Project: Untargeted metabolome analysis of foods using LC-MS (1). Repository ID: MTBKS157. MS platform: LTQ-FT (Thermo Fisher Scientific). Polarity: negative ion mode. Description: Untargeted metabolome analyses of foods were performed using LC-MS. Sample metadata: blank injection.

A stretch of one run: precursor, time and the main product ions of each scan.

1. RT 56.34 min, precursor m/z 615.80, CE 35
major [>30%]: 570.14, 579.97, 597.22
moderate [5-30%]: 344.32, 383.32, 400.80, 410.25, 442.33, 469.22, 490.35, 519.27, 523.18, 530.30, 537.40, 546.97, 547.90, 552.33, 557.61, 563.55, 569.17, 571.06, 574.12, 578.61, 579.32, 593.18, 597.95, 602.71, 611.90

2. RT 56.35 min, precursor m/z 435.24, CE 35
major [>30%]: 339.40, 371.32, 389.15, 389.77, 391.14, 417.01
moderate [5-30%]: 171.22, 185.84, 289.12, 309.10, 315.01, 316.98, 318.20, 321.19, 335.26, 337.25, 338.12, 343.10, 349.36, 360.95, 367.72, 381.41, 397.07, 399.26, 415.37, 417.88
minor [<5%]: 201.14, 257.41

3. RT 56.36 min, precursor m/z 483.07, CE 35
major [>30%]: 386.96, 425.04, 436.99, 438.78, 465.18, 482.78
moderate [5-30%]: 212.96, 225.20, 300.00, 309.36, 313.71, 355.18, 376.91, 391.26, 404.17, 414.51, 418.85, 419.57, 431.22, 434.73, 435.36, 440.34, 444.42, 446.86, 447.99, 460.03, 464.27, 474.46

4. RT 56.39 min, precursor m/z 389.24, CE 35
major [>30%]: 343.15, 345.04, 371.24, 372.18
moderate [5-30%]: 189.06, 215.31, 221.06, 259.36, 260.14, 275.32, 279.00, 284.97, 289.15, 291.29, 292.93, 301.23, 307.27, 309.06, 317.58, 327.45, 346.10, 347.11, 350.99, 352.48, 353.36, 361.99, 373.53, 379.97

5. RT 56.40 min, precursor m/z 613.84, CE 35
major [>30%]: 413.36, 415.53, 514.73, 516.86, 518.02, 566.97, 591.17, 595.44, 596.43, 598.03, 605.34
moderate [5-30%]: 264.99, 308.95, 400.38, 524.64, 525.30, 525.95, 531.23, 549.54, 568.16, 569.47, 570.61, 573.45, 577.06, 592.59, 593.50, 608.98, 613.67

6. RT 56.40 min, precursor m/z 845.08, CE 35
major [>30%]: 518.97, 698.44, 796.80, 799.11, 809.73, 826.76, 831.05
moderate [5-30%]: 463.09, 769.82, 803.63

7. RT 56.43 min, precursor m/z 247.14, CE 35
major [>30%]: 229.08
minor [<5%]: 231.16

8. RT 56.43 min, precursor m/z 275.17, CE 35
major [>30%]: 257.24
minor [<5%]: 231.01, 231.93, 259.05

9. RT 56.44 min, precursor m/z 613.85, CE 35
major [>30%]: 193.08, 247.25, 272.00, 472.99, 482.96, 499.28, 516.30, 525.98, 542.53, 567.10, 568.15, 569.96, 575.03, 577.52, 595.07, 596.65
moderate [5-30%]: 254.05, 357.16, 406.27, 407.26, 480.64, 523.07, 530.19, 554.58, 571.79, 586.86, 598.83, 606.01

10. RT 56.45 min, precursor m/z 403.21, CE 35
major [>30%]: 357.14, 367.20, 385.23
moderate [5-30%]: 172.98, 196.97, 211.35, 257.19, 259.27, 273.35, 292.03, 292.93, 305.57, 306.74, 307.64, 316.95, 318.10, 331.25, 335.89, 339.25, 340.79, 349.22, 359.09, 365.54, 375.18, 380.23
minor [<5%]: 303.18, 341.40, 376.97

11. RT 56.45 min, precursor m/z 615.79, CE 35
major [>30%]: 572.20, 597.69
moderate [5-30%]: 247.07, 353.30, 369.46, 393.13, 485.89, 501.56, 527.24, 556.82, 561.07, 568.80, 569.47, 575.12, 579.32, 598.86, 606.91, 610.27
minor [<5%]: 192.00, 511.04, 519.40, 547.17, 570.32, 571.05

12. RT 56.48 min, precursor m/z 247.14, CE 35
major [>30%]: 229.13
minor [<5%]: 203.06, 231.24

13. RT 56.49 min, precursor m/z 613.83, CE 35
major [>30%]: 521.80, 528.94, 569.81, 578.20, 582.22, 586.15, 595.10, 596.34
moderate [5-30%]: 265.08, 283.03, 307.28, 339.54, 355.37, 368.23, 401.28, 407.32, 423.30, 466.96, 483.59, 511.21, 546.17, 567.25, 568.61, 574.71, 576.09, 577.04, 590.02, 603.89

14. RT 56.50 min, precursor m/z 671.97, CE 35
major [>30%]: 626.37, 649.34, 653.81, 671.78
moderate [5-30%]: 334.07, 371.19, 417.09, 557.70, 564.12, 577.01, 598.79, 607.85, 625.18, 628.11, 643.81, 652.87, 655.09, 656.70
minor [<5%]: 654.43

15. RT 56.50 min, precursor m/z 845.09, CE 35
major [>30%]: 499.38, 573.89, 798.95, 809.27, 826.83
moderate [5-30%]: 701.68, 747.56, 803.97, 845.00

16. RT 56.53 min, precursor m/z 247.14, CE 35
major [>30%]: 229.13
minor [<5%]: 203.20, 210.97, 231.15

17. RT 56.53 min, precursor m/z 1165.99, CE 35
major [>30%]: 1006.04, 1125.16
moderate [5-30%]: 906.00
minor [<5%]: 1018.02, 1147.86

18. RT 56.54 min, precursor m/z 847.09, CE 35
major [>30%]: 432.10, 779.02, 800.03, 811.35, 823.39, 828.91, 829.88
moderate [5-30%]: 744.26, 756.48, 757.32

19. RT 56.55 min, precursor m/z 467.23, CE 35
major [>30%]: 351.13, 371.26, 405.47, 420.89, 422.08, 423.21, 424.02, 448.76, 449.50
moderate [5-30%]: 222.89, 246.86, 251.06, 282.26, 294.98, 317.18, 320.99, 339.05, 352.12, 379.26, 380.21, 390.46, 391.15, 406.90, 429.29, 432.06, 433.94, 452.30, 458.43

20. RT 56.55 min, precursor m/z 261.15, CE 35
major [>30%]: 243.17
minor [<5%]: 215.04, 217.02, 225.07, 245.22

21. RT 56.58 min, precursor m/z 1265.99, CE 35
major [>30%]: 1105.79, 1220.68
moderate [5-30%]: 1055.76, 1106.47, 1197.81, 1211.99

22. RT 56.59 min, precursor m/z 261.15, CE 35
major [>30%]: 243.11
moderate [5-30%]: 214.99, 245.06
minor [<5%]: 202.94, 217.02, 225.12, 243.77

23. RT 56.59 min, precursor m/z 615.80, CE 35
major [>30%]: 500.03, 555.10, 562.85, 568.95, 569.67, 597.01, 598.19, 598.94, 615.82
moderate [5-30%]: 353.18, 427.48, 463.41, 484.59, 524.97, 526.05, 526.94, 530.15, 530.90, 536.30, 547.33, 551.23, 551.88, 567.63, 572.14, 586.12, 586.97, 606.42, 613.80

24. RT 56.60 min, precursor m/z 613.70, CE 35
major [>30%]: 508.42, 566.98, 568.14, 576.97, 592.41, 596.63
moderate [5-30%]: 251.26, 323.77, 381.38, 424.10, 499.57, 502.11, 517.34, 518.23, 526.85, 528.76, 544.85, 546.25, 551.13, 555.00, 555.91, 572.31, 578.06, 589.75, 594.89, 595.53
minor [<5%]: 569.28, 575.61

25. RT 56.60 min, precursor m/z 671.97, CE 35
major [>30%]: 343.11, 458.15, 541.67, 628.64, 643.77, 654.16
moderate [5-30%]: 253.07, 281.26, 491.50, 521.95, 574.13, 576.32, 590.52, 597.86, 612.58, 624.85, 625.91, 636.56, 652.12, 653.40

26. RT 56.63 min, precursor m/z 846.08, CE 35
major [>30%]: 807.02
moderate [5-30%]: 247.50, 550.22, 756.93, 803.10, 810.68, 829.16, 832.08

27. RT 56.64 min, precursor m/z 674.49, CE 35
major [>30%]: 216.03, 415.15, 590.05, 616.03, 628.30, 630.41, 633.78, 656.16, 656.93, 674.80
moderate [5-30%]: 256.09, 260.41, 308.90, 378.45, 560.32, 644.82

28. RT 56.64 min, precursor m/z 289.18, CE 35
major [>30%]: 271.18
minor [<5%]: 227.13, 231.06, 232.04, 242.84, 245.26, 253.17, 255.26, 271.87, 273.16

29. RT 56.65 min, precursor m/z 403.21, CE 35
major [>30%]: 289.31, 306.88, 339.21, 356.89, 357.50, 367.41, 375.17, 385.13
moderate [5-30%]: 185.38, 217.12, 223.26, 232.96, 247.16, 257.17, 268.95, 287.43, 297.30, 303.90, 315.08, 315.87, 317.18, 318.79, 345.44, 359.18, 362.37, 373.59, 385.94, 395.25

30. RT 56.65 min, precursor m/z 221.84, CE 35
major [>30%]: 203.24, 203.96
moderate [5-30%]: 108.98, 162.79, 164.29, 177.18, 178.05, 181.21, 184.87, 193.79, 201.25, 202.52, 205.14, 221.94
minor [<5%]: 148.96, 151.09, 157.95, 206.00
